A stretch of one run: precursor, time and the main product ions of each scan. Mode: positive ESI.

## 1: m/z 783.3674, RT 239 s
101.0659 = 135
129.0969 = 195
136.0702 = 153
183.1451 = 339
188.0675 = 138
211.1411 = 607
215.1388 = 110
339.2041 = 108
369.1382 = 489
370.1374 = 215
415.2333 = 1000
438.1980 = 104
466.1900 = 564
534.2484 = 104
551.2737 = 159
579.2664 = 175
702.3931 = 133
780.9286 = 105

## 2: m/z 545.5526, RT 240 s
129.0981 = 360
159.0882 = 816
166.0569 = 342
170.0574 = 224
186.1210 = 274
209.1393 = 167
220.1045 = 283
237.1329 = 1000
285.1897 = 171
343.1851 = 305
343.6910 = 151
350.2164 = 596
355.1740 = 152
372.2014 = 230
451.2646 = 407
471.2758 = 278
516.3131 = 895
517.3179 = 184

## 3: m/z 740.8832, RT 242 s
187.1042 = 73
197.0978 = 84
225.0981 = 418
268.1623 = 59
274.0938 = 71
279.1680 = 57
372.1649 = 94
470.2987 = 196
501.2050 = 183
600.2374 = 64
614.2916 = 66
625.8113 = 59
640.3146 = 85
696.3603 = 90
696.8446 = 73
731.8889 = 81
738.9585 = 69
740.8828 = 1000

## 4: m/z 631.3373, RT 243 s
102.0501 = 197
118.0823 = 530
129.0984 = 155
159.0886 = 607
166.0586 = 182
183.1091 = 174
186.1208 = 160
209.1346 = 160
217.0796 = 166
220.1064 = 312
229.1156 = 559
237.1318 = 1000
245.0748 = 318
350.2180 = 440
372.2024 = 127
451.2650 = 460
596.3224 = 149
613.3271 = 212

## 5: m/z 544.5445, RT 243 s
84.0768 = 101
110.0666 = 235
120.0752 = 1000
129.0965 = 473
159.0874 = 99
175.0671 = 129
209.1000 = 130
237.1283 = 239
242.1492 = 157
249.1203 = 115
323.2393 = 113
341.2207 = 95
351.2116 = 162
398.2752 = 109
441.3173 = 165
469.3125 = 690
470.3168 = 170
523.2900 = 136

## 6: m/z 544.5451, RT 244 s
84.0753 = 58
110.0669 = 108
120.0763 = 1000
121.0783 = 99
129.0980 = 176
157.0565 = 57
159.0890 = 129
171.1113 = 69
221.1277 = 63
237.1240 = 79
341.2180 = 55
343.1623 = 51
377.1828 = 53
389.2214 = 60
441.3175 = 82
442.3194 = 65
469.3125 = 366
470.3171 = 95

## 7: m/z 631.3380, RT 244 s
86.0890 = 215
118.0813 = 294
159.0887 = 791
173.1233 = 399
189.0816 = 349
201.1199 = 480
217.0808 = 249
219.1324 = 860
220.1043 = 256
229.1157 = 551
237.1307 = 1000
270.1439 = 211
306.1639 = 490
350.2206 = 374
451.2621 = 260
516.2859 = 202
615.8409 = 292
616.3405 = 395

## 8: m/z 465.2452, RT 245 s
110.0678 = 662
136.0709 = 249
137.0705 = 124
155.0793 = 284
203.1378 = 171
235.1196 = 188
257.1328 = 177
268.1594 = 107
285.1324 = 220
323.1572 = 136
348.1992 = 107
367.1801 = 120
381.1898 = 1000
381.6913 = 241
382.2128 = 131
449.2234 = 109
462.7209 = 392
463.2251 = 138

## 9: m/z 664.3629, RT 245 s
217.0811 = 279
231.1661 = 231
245.0752 = 1000
246.0793 = 132
344.1449 = 290
401.1671 = 231
492.7373 = 194
493.2414 = 177
542.3244 = 231
549.2805 = 276
549.7803 = 197
557.3771 = 516
558.3748 = 127
587.2361 = 189
605.8224 = 261
606.3270 = 227
662.5385 = 118
664.3611 = 675

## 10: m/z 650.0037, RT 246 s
86.0888 = 113
120.0754 = 317
129.0995 = 104
143.1123 = 93
171.1102 = 556
172.1085 = 109
191.1154 = 164
197.1265 = 101
219.1082 = 97
242.1505 = 521
243.1511 = 124
288.1322 = 71
361.2227 = 138
389.2169 = 79
524.2911 = 86
549.8016 = 58
593.3000 = 111
650.0043 = 1000

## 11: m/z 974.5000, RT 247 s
167.0274 = 101
203.1371 = 94
514.2620 = 97
536.2874 = 89
579.3513 = 85
581.1559 = 98
643.2410 = 84
710.3204 = 87
732.6273 = 87
741.6321 = 136
742.4294 = 85
781.7957 = 92
802.3721 = 97
856.4063 = 111
871.4384 = 85
972.0417 = 151
972.4985 = 186
974.5026 = 1000

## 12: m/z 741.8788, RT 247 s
136.0722 = 105
159.0796 = 91
187.1044 = 305
187.1431 = 984
188.1074 = 98
201.1175 = 117
215.1341 = 432
217.1135 = 105
274.1436 = 97
611.7787 = 94
649.3625 = 93
656.3600 = 139
678.3323 = 100
683.3737 = 104
723.3366 = 107
736.8998 = 122
737.3770 = 139
741.8741 = 1000

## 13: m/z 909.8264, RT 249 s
147.0726 = 239
234.1069 = 804
430.2303 = 1000
517.2522 = 161
614.8435 = 169
615.3359 = 147
665.3640 = 369
665.8611 = 300
666.3731 = 217
666.8652 = 136
699.8746 = 240
715.3572 = 397
840.9712 = 204
843.4489 = 178
849.4772 = 155
903.4879 = 136
906.1628 = 144
909.8234 = 410

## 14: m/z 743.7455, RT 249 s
86.0910 = 115
187.1417 = 1000
188.1451 = 226
215.1387 = 235
217.1163 = 260
450.2547 = 160
558.3019 = 108
614.8466 = 126
665.3670 = 176
665.8695 = 115
683.3873 = 163
683.8604 = 98
732.6039 = 109
741.3789 = 612
741.6292 = 860
741.8778 = 845
742.1318 = 406
743.7435 = 96

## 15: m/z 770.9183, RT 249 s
186.1225 = 113
214.1173 = 179
227.1727 = 67
231.1675 = 142
245.0731 = 100
329.1398 = 67
458.1898 = 183
557.2574 = 215
557.3702 = 106
655.8463 = 112
656.3361 = 71
687.3735 = 57
712.3785 = 238
712.8769 = 209
713.3753 = 79
713.8872 = 60
741.4927 = 56
770.9208 = 1000

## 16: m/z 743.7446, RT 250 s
187.1407 = 1000
215.1375 = 495
217.1150 = 810
345.2125 = 763
450.2486 = 742
450.7478 = 521
451.2639 = 252
500.7753 = 496
501.2805 = 450
558.3021 = 545
615.3395 = 252
616.3438 = 281
665.3823 = 277
665.8610 = 368
737.7318 = 235
741.3796 = 444
741.6322 = 428
741.8717 = 310

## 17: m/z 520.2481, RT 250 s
120.0765 = 118
132.0964 = 62
136.0714 = 139
166.0602 = 73
186.1181 = 65
192.0969 = 70
235.1177 = 88
236.1201 = 64
237.1198 = 1000
238.1209 = 132
257.1382 = 113
263.0986 = 47
265.1151 = 193
283.1486 = 69
285.1357 = 79
382.1859 = 88
497.2229 = 66
513.2426 = 53

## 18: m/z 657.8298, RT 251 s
120.0773 = 536
121.0766 = 260
136.0688 = 148
207.1115 = 249
233.1625 = 1000
234.1730 = 193
261.1537 = 262
288.0928 = 118
312.2211 = 152
330.1836 = 144
406.2388 = 109
417.7242 = 118
451.7624 = 139
549.2795 = 111
648.3118 = 125
654.3123 = 144
654.8145 = 136
654.8536 = 123

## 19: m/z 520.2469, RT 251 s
110.0660 = 81
120.0773 = 50
136.0705 = 120
166.0574 = 47
192.0988 = 95
193.0948 = 43
217.1305 = 40
235.1178 = 177
237.1214 = 1000
238.1217 = 139
265.1160 = 117
266.1186 = 54
285.1341 = 114
382.1863 = 104
400.1628 = 53
497.2210 = 44
515.2402 = 44
520.2445 = 49

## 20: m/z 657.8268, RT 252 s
118.0827 = 127
120.0755 = 869
185.1580 = 117
187.1438 = 131
207.1057 = 159
212.1439 = 94
215.1334 = 148
228.1296 = 207
229.1478 = 115
233.1651 = 1000
234.1652 = 142
237.1207 = 105
261.1568 = 232
274.1491 = 92
330.1848 = 121
580.2831 = 113
600.1516 = 124
606.3063 = 99

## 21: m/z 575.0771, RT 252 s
183.1455 = 131
195.1476 = 99
223.1533 = 283
224.1528 = 90
229.1532 = 1000
230.1548 = 167
251.1435 = 290
304.1759 = 98
325.1727 = 82
339.2011 = 89
368.7011 = 72
376.9335 = 67
494.9252 = 69
495.9745 = 69
515.9614 = 74
535.6431 = 74
543.5482 = 68
568.5185 = 67

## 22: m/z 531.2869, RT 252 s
110.0668 = 326
129.0986 = 449
136.0721 = 1000
156.0767 = 204
186.0845 = 391
187.1476 = 286
207.1066 = 196
228.1291 = 189
239.1489 = 231
240.1313 = 278
257.1271 = 262
257.1592 = 192
266.1612 = 203
337.1988 = 259
372.7079 = 234
477.2538 = 201
512.7698 = 293
513.2693 = 408

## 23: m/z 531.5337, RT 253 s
129.0975 = 706
136.0724 = 1000
155.0758 = 296
156.0724 = 526
186.0840 = 220
187.1389 = 348
207.1116 = 220
228.1355 = 314
240.1339 = 420
299.1696 = 262
319.1373 = 351
389.1801 = 386
417.1752 = 304
447.2302 = 219
477.2529 = 308
500.2621 = 223
512.7724 = 635
513.2695 = 264

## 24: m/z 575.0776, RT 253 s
110.0648 = 87
120.0763 = 64
127.0833 = 129
166.0616 = 92
211.1395 = 72
223.1536 = 128
229.1523 = 1000
230.1563 = 110
251.1470 = 338
258.1342 = 70
268.1661 = 115
304.1761 = 146
322.1849 = 62
436.4788 = 61
534.9819 = 71
544.2931 = 60
567.3181 = 82
570.9803 = 79

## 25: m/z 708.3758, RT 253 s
215.1392 = 95
229.1561 = 74
258.1095 = 69
302.1818 = 70
522.2708 = 73
546.2393 = 78
560.0325 = 68
577.2969 = 97
584.2913 = 68
652.5525 = 76
678.8868 = 81
683.8346 = 68
685.9792 = 79
693.3651 = 78
702.3789 = 73
703.2091 = 85
706.8583 = 130
708.3796 = 1000

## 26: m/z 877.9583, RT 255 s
173.0889 = 86
181.0745 = 81
203.0930 = 81
233.1749 = 87
256.1504 = 93
258.1401 = 82
279.1300 = 92
286.1799 = 104
663.8119 = 94
670.6495 = 79
677.1254 = 103
817.8165 = 78
820.3165 = 100
831.5739 = 84
839.1618 = 86
869.4454 = 104
874.4774 = 86
877.9567 = 1000

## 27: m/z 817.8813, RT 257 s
86.0916 = 147
120.0747 = 130
120.0940 = 145
187.1404 = 357
215.1373 = 344
227.1749 = 110
251.1450 = 275
263.1405 = 146
386.1751 = 181
622.9425 = 108
783.7233 = 122
810.8981 = 119
811.3697 = 158
812.9413 = 117
813.7559 = 228
814.0966 = 162
815.3837 = 111
817.8831 = 1000

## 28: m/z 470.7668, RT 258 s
117.0925 = 339
164.9166 = 333
185.1114 = 357
197.1285 = 889
227.0446 = 377
237.1235 = 333
254.1574 = 1000
284.1609 = 518
294.1397 = 351
312.1454 = 591
313.1522 = 456
318.0060 = 371
373.2325 = 550
384.1989 = 365
385.9146 = 389
410.4942 = 339
420.2585 = 453
462.1985 = 406

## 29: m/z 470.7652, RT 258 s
86.0909 = 594
116.0675 = 271
173.1248 = 767
185.1037 = 429
197.1255 = 707
212.1338 = 333
225.1194 = 382
237.1358 = 326
254.1589 = 1000
259.1558 = 310
284.1608 = 294
287.1485 = 248
312.1542 = 707
313.1555 = 299
401.2266 = 258
402.2133 = 458
419.2390 = 448
420.2386 = 373

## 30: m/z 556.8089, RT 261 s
110.0666 = 218
120.0765 = 369
129.0982 = 297
159.1056 = 258
181.1097 = 217
209.1014 = 422
233.1618 = 317
256.1288 = 205
277.1585 = 250
296.1372 = 263
384.2166 = 236
391.2048 = 239
400.2047 = 401
409.2132 = 230
442.7553 = 268
524.2399 = 297
553.3100 = 548
556.8075 = 1000

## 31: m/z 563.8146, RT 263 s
86.0904 = 441
110.0663 = 304
118.0825 = 222
120.0763 = 283
155.1159 = 217
173.1250 = 230
185.0891 = 304
197.1235 = 385
251.1489 = 251
294.1450 = 313
302.1731 = 391
312.1539 = 1000
351.6953 = 505
373.2332 = 257
379.2323 = 331
397.2368 = 365
407.2266 = 281
548.2831 = 225

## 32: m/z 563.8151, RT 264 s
86.0912 = 369
118.0799 = 323
120.0777 = 351
173.1253 = 545
197.1292 = 305
205.1133 = 365
225.1189 = 313
254.1581 = 389
284.1559 = 409
294.1444 = 392
312.1560 = 1000
351.7006 = 618
379.2298 = 628
384.2026 = 265
397.2430 = 563
401.2230 = 609
407.2277 = 436
425.2430 = 389

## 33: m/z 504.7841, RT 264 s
129.0981 = 332
159.1092 = 462
171.0679 = 132
173.1247 = 1000
175.1131 = 100
185.1620 = 124
187.1073 = 257
201.1185 = 336
233.1678 = 102
244.1260 = 226
261.1595 = 161
270.1414 = 192
288.1493 = 144
338.1823 = 121
348.1926 = 103
384.2191 = 180
433.7641 = 151
476.2784 = 100

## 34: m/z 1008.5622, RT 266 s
233.0580 = 24
672.3719 = 36
673.3801 = 30
709.9283 = 25
720.3741 = 25
721.0499 = 28
729.3841 = 24
731.2628 = 24
792.8159 = 24
836.1876 = 35
851.8912 = 28
860.4562 = 24
875.4718 = 27
886.4721 = 22
939.4775 = 35
976.2938 = 25
982.0578 = 23
1008.5621 = 1000

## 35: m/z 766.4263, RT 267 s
173.0901 = 373
231.1679 = 679
286.1758 = 543
557.3750 = 1000
607.3123 = 809
607.8201 = 634
651.6748 = 658
652.0089 = 748
652.3446 = 517
656.8451 = 340
657.3506 = 348
670.4619 = 466
685.3567 = 333
727.0634 = 589
727.3947 = 615
727.7333 = 571
741.4956 = 698
766.4244 = 291

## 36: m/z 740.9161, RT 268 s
233.1474 = 712
502.2880 = 136
520.2963 = 154
557.2949 = 518
566.3034 = 457
566.8135 = 148
615.8411 = 565
616.3409 = 630
616.8427 = 236
624.8411 = 363
625.3524 = 269
672.3681 = 214
681.3816 = 407
681.8929 = 340
704.3974 = 242
731.9146 = 275
732.4109 = 185
740.9113 = 1000

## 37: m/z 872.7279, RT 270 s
118.0809 = 300
231.1674 = 574
344.2577 = 264
350.2204 = 189
557.3777 = 1000
558.3820 = 233
670.4615 = 375
671.4707 = 257
741.4958 = 400
742.4991 = 202
787.1637 = 167
802.7523 = 172
815.1879 = 255
815.6771 = 216
835.7850 = 185
843.4594 = 182
843.7070 = 474
843.9662 = 312

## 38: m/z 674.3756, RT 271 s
185.1633 = 263
201.1240 = 251
202.1210 = 346
217.1150 = 547
516.2812 = 348
516.7865 = 246
554.2896 = 440
557.2986 = 351
557.7955 = 411
566.3055 = 688
566.8066 = 394
615.8312 = 317
616.3510 = 247
655.3420 = 1000
656.3416 = 485
660.6987 = 283
672.3712 = 303
672.7074 = 311

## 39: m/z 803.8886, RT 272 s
120.0751 = 262
187.0656 = 45
199.1052 = 61
217.1159 = 1000
218.1196 = 222
235.1459 = 122
263.1377 = 42
364.1860 = 105
452.2194 = 43
625.6349 = 43
663.8400 = 44
672.8253 = 170
673.3206 = 212
673.8217 = 59
800.7281 = 40
801.0035 = 45
801.4213 = 56
803.8821 = 114

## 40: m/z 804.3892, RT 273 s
120.0758 = 199
121.0803 = 47
213.1555 = 53
217.1159 = 1000
218.1163 = 86
219.1269 = 47
235.1448 = 46
263.1366 = 71
331.1765 = 43
364.1854 = 139
451.2156 = 80
672.8188 = 235
673.3224 = 217
673.8243 = 107
678.3353 = 40
728.3719 = 41
801.2162 = 63
804.3851 = 251

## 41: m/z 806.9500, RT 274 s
120.0754 = 299
121.0811 = 80
217.1164 = 1000
218.1206 = 83
235.1407 = 143
263.1380 = 119
364.1868 = 79
590.2753 = 70
672.8232 = 362
673.3176 = 380
673.8262 = 201
674.3249 = 103
801.1975 = 81
801.6151 = 75
803.8785 = 223
804.3886 = 453
804.8853 = 117
805.3896 = 99

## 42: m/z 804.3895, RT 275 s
120.0739 = 162
136.0736 = 198
199.1088 = 129
217.1160 = 956
235.1428 = 238
245.0714 = 152
263.1392 = 150
364.1848 = 115
655.3575 = 109
672.8217 = 1000
673.3220 = 831
673.8244 = 427
677.8225 = 118
704.8797 = 132
786.4253 = 169
801.0165 = 107
801.7930 = 102
804.3882 = 606

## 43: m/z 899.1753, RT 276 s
86.0890 = 83
434.2526 = 101
613.8248 = 77
683.5912 = 77
691.7233 = 89
775.4997 = 79
777.6059 = 97
796.4858 = 72
821.4639 = 139
823.8530 = 74
830.3248 = 69
836.1135 = 82
847.2126 = 87
864.8278 = 90
870.8074 = 84
893.2326 = 81
893.8342 = 100
899.1768 = 1000

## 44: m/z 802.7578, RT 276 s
120.0772 = 84
217.1167 = 274
235.1425 = 321
253.1136 = 110
263.1356 = 464
364.1817 = 83
546.7645 = 104
655.3647 = 105
664.3201 = 118
672.8226 = 1000
673.3206 = 905
673.8264 = 305
674.3301 = 183
705.3905 = 108
721.3519 = 107
721.8405 = 93
754.3524 = 93
786.9297 = 123

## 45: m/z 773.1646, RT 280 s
120.0763 = 120
136.0714 = 811
213.1557 = 141
417.7149 = 1000
418.2185 = 214
464.7215 = 156
499.2455 = 169
499.7588 = 223
551.2870 = 198
556.6226 = 128
632.0023 = 170
635.8013 = 130
665.3588 = 141
698.0669 = 141
698.3750 = 170
730.9722 = 123
752.7228 = 164
770.3876 = 183

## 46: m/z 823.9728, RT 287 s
173.1236 = 135
223.1520 = 343
251.1467 = 1000
252.1559 = 133
594.8368 = 124
595.8394 = 201
636.8364 = 137
651.8752 = 406
652.8859 = 122
739.0481 = 123
744.7282 = 220
765.9273 = 123
821.4122 = 125
821.6072 = 149
821.8248 = 149
822.1972 = 307
822.4454 = 825
823.9636 = 129

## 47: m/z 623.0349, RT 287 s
110.0711 = 210
195.0797 = 167
208.9712 = 148
290.9216 = 130
311.9475 = 169
331.9490 = 148
348.8970 = 133
351.9558 = 252
393.9665 = 174
413.9799 = 143
415.9706 = 198
455.9918 = 146
477.9876 = 476
540.0073 = 1000
541.0007 = 132
558.0195 = 400
565.8428 = 141
623.0294 = 877

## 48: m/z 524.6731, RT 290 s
106.0587 = 98
107.0640 = 101
114.0330 = 143
129.0980 = 100
160.0378 = 1000
174.0549 = 80
189.0645 = 172
201.0641 = 172
267.1171 = 88
305.1155 = 77
333.0919 = 445
334.0966 = 77
350.1136 = 105
352.1531 = 76
398.1766 = 101
423.8926 = 76
425.1936 = 78
486.2169 = 83

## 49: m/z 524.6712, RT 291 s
102.0471 = 77
114.0324 = 217
134.0838 = 78
160.0390 = 1000
191.0786 = 209
192.0430 = 92
201.0601 = 83
306.1143 = 85
333.0869 = 374
334.0940 = 109
337.1000 = 75
341.3008 = 96
350.1116 = 239
365.1385 = 129
438.1669 = 94
457.6780 = 74
470.1966 = 101
514.3722 = 77

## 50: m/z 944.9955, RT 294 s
187.0525 = 216
187.1036 = 169
204.0763 = 165
251.1574 = 212
284.1149 = 173
401.2037 = 183
438.3331 = 177
642.2697 = 194
668.8589 = 198
704.8937 = 165
752.1424 = 179
837.9348 = 187
886.9335 = 167
892.8886 = 206
895.8693 = 202
901.5115 = 208
942.3471 = 222
944.9991 = 1000

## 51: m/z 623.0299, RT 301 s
114.0903 = 89
125.9905 = 88
270.0030 = 85
286.1168 = 84
306.7196 = 93
314.1696 = 85
331.9580 = 131
349.2121 = 92
393.9702 = 97
413.9750 = 170
424.8174 = 104
455.9936 = 132
475.9968 = 226
477.9893 = 328
540.0093 = 588
541.0060 = 199
558.0172 = 294
623.0366 = 1000

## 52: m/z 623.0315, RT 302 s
129.0999 = 149
149.9450 = 91
176.1120 = 73
185.1632 = 88
213.1401 = 96
225.1265 = 83
272.0851 = 90
331.9565 = 90
351.9526 = 78
420.1068 = 77
458.9809 = 86
475.9973 = 149
478.0015 = 169
498.3322 = 81
539.9984 = 690
558.0137 = 217
583.3017 = 80
623.0314 = 1000

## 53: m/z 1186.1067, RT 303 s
290.1688 = 84
401.1987 = 1000
402.2179 = 134
472.2080 = 121
502.2472 = 457
503.2448 = 114
512.1985 = 87
589.2841 = 421
590.2856 = 93
591.2786 = 79
601.5226 = 85
648.3539 = 110
874.4230 = 187
1107.1852 = 78
1112.1871 = 79
1140.1520 = 92
1154.5696 = 92
1175.5565 = 90

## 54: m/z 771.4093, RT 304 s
201.1182 = 105
231.0643 = 94
250.9214 = 99
356.1743 = 94
436.2414 = 99
544.3250 = 93
602.3392 = 94
608.3438 = 98
666.9375 = 100
673.9261 = 86
681.0358 = 95
692.1892 = 102
708.5407 = 91
728.0413 = 85
742.3223 = 90
767.1722 = 87
768.1053 = 107
771.4081 = 1000

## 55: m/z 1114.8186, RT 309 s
401.2048 = 1000
402.2069 = 171
403.1751 = 102
502.2499 = 380
502.3018 = 42
503.2544 = 113
589.2806 = 236
605.5472 = 56
673.8401 = 36
702.3636 = 94
874.4288 = 44
954.2272 = 48
1047.0592 = 40
1085.8173 = 33
1100.5319 = 38
1104.3441 = 34
1110.5763 = 53
1114.8057 = 99

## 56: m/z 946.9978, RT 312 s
189.1205 = 95
213.0824 = 103
253.1144 = 213
284.1191 = 195
284.1367 = 170
286.1740 = 98
382.1573 = 81
401.2005 = 1000
402.2006 = 113
502.2554 = 305
672.8158 = 116
673.3196 = 155
726.3962 = 94
760.4389 = 109
760.7704 = 89
848.1245 = 140
943.9858 = 270
944.9844 = 111

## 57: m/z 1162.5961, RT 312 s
213.0836 = 59
214.0903 = 38
302.1329 = 1000
303.1368 = 189
401.2023 = 91
403.1799 = 415
404.1859 = 49
490.2108 = 427
491.2167 = 119
502.2505 = 63
589.2738 = 75
603.3004 = 72
604.3015 = 45
775.3355 = 153
776.3434 = 77
1009.4482 = 60
1160.8412 = 49
1162.5790 = 63

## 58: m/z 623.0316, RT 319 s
129.0984 = 111
156.0815 = 108
186.9590 = 160
369.2258 = 105
371.9611 = 110
400.2610 = 121
415.9755 = 193
475.9940 = 249
510.9076 = 107
540.0085 = 1000
541.0051 = 179
558.0242 = 340
585.2942 = 116
604.9839 = 111
619.8245 = 140
620.3735 = 143
621.0580 = 123
623.0242 = 783

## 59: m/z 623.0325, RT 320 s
129.0943 = 155
136.0736 = 134
185.1627 = 86
229.0017 = 94
240.2371 = 80
248.0952 = 88
267.9471 = 163
268.1700 = 86
322.1886 = 81
393.9619 = 99
395.9931 = 83
477.0061 = 87
477.9890 = 238
540.0036 = 665
558.0200 = 190
559.3015 = 106
595.8372 = 96
623.0295 = 1000

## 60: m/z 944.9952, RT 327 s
187.1016 = 461
245.0767 = 532
265.1031 = 493
286.1732 = 474
367.1553 = 737
589.5927 = 545
603.5392 = 558
617.2393 = 461
665.3030 = 583
667.5263 = 487
700.4414 = 468
732.0466 = 525
811.8178 = 538
832.7103 = 474
895.4366 = 570
905.6562 = 532
933.7662 = 468
944.9968 = 1000

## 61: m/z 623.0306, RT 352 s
81.0289 = 158
102.9979 = 138
157.0193 = 129
159.0904 = 155
200.1348 = 137
355.9451 = 136
393.9670 = 159
413.9803 = 337
452.8474 = 137
455.9899 = 256
475.9905 = 146
477.9906 = 277
528.2460 = 140
536.1406 = 121
540.0042 = 701
558.0188 = 507
598.2797 = 154
623.0370 = 1000

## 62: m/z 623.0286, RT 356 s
86.0941 = 166
172.1036 = 150
246.9529 = 198
294.9382 = 261
320.1706 = 153
332.9383 = 153
365.1903 = 142
393.1595 = 219
437.1896 = 803
437.2349 = 147
447.0377 = 142
477.9916 = 216
504.2519 = 201
514.7777 = 159
539.9547 = 162
540.0122 = 1000
558.0199 = 225
623.0311 = 793

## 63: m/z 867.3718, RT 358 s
437.1895 = 80
453.1682 = 1000
454.1689 = 220
455.1666 = 86
603.5355 = 126
604.5444 = 87
605.5467 = 107
606.5430 = 31
852.8755 = 31

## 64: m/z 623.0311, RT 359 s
99.0375 = 123
104.0985 = 113
125.9878 = 109
227.1633 = 105
292.9214 = 118
332.9277 = 118
366.7259 = 125
378.1729 = 122
393.9803 = 321
437.1914 = 359
437.3067 = 109
455.9919 = 115
475.9954 = 178
477.9913 = 232
540.0036 = 476
558.0146 = 163
565.9880 = 105
623.0312 = 1000

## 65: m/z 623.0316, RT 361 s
247.9239 = 131
252.9267 = 173
334.0124 = 134
348.0178 = 184
360.6953 = 106
373.9402 = 116
395.1473 = 119
437.1910 = 787
438.1938 = 226
455.9835 = 111
457.9858 = 153
475.9904 = 112
477.9926 = 255
511.2259 = 104
521.1470 = 117
540.0158 = 244
558.0330 = 164
623.0305 = 1000

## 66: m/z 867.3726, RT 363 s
453.1670 = 1000
454.1697 = 244
455.1669 = 144

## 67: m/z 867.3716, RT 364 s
453.1661 = 1000
454.1730 = 277
455.1654 = 125
603.5305 = 34
604.5327 = 36
605.5482 = 42

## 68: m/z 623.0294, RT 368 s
169.0821 = 138
217.9439 = 134
267.9412 = 120
307.2272 = 135
335.0218 = 127
351.9581 = 162
393.9760 = 226
435.2409 = 141
439.1034 = 131
455.9967 = 160
475.9873 = 183
477.9769 = 259
478.9719 = 145
503.7000 = 131
511.3194 = 139
540.0028 = 668
558.0256 = 438
623.0320 = 1000

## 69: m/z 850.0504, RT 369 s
102.0480 = 71
185.1188 = 75
187.1011 = 86
193.0898 = 99
253.1097 = 72
292.1647 = 73
345.2178 = 78
371.1971 = 75
437.1923 = 1000
438.2087 = 182
573.1230 = 73
586.1451 = 75
706.4508 = 88
713.6099 = 70
754.5522 = 86
768.9620 = 70
782.2969 = 75
808.0027 = 272

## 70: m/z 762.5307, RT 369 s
145.1019 = 92
166.1018 = 96
184.0710 = 1000
211.1463 = 75
215.1392 = 124
242.1372 = 86
286.1729 = 78
339.3000 = 85
352.2737 = 81
355.1126 = 110
362.2957 = 87
411.2205 = 92
438.1994 = 150
573.2031 = 96
577.5272 = 117
604.8979 = 91
675.6155 = 88
758.5598 = 94

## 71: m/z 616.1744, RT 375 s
71.0646 = 59
177.1629 = 49
228.1224 = 50
264.2677 = 52
298.7796 = 46
299.0892 = 43
382.1338 = 50
406.8753 = 46
455.1053 = 43
495.3267 = 53
496.7705 = 43
522.4598 = 47
524.6139 = 44
557.1584 = 188
558.1656 = 117
559.1767 = 50
614.1782 = 86
616.1749 = 1000

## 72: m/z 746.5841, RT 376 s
123.0392 = 94
184.0700 = 1000
185.0754 = 336
203.1012 = 105
204.1350 = 103
329.1754 = 168
437.1823 = 107
510.1834 = 102
511.7594 = 95
518.5950 = 146
603.5303 = 562
603.6124 = 135
604.5355 = 142
605.5481 = 550
606.5494 = 272
607.5587 = 134
638.8427 = 95
743.6491 = 114

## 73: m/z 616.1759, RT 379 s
498.1529 = 33
499.1601 = 16
543.1481 = 18
555.1658 = 39
556.1675 = 14
557.1628 = 426
558.1635 = 143
559.1687 = 39
614.1797 = 48
616.1747 = 1000

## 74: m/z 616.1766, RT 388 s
498.1499 = 16
555.1693 = 24
557.1620 = 420
558.1663 = 152
559.1632 = 24
614.1808 = 68
616.1752 = 1000

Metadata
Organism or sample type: Homo sapiens
Acquired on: maXis
Sample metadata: clinical group: cystic fibrosis; extract: ethyl acetate and methanol; material: sputum; method: Bruker maXis Impact II, C18 reversed-phase LC-MS/MS
Title: Longitudinal CF Sputum Samples
Keywords: Cystic Fibrosis
Repository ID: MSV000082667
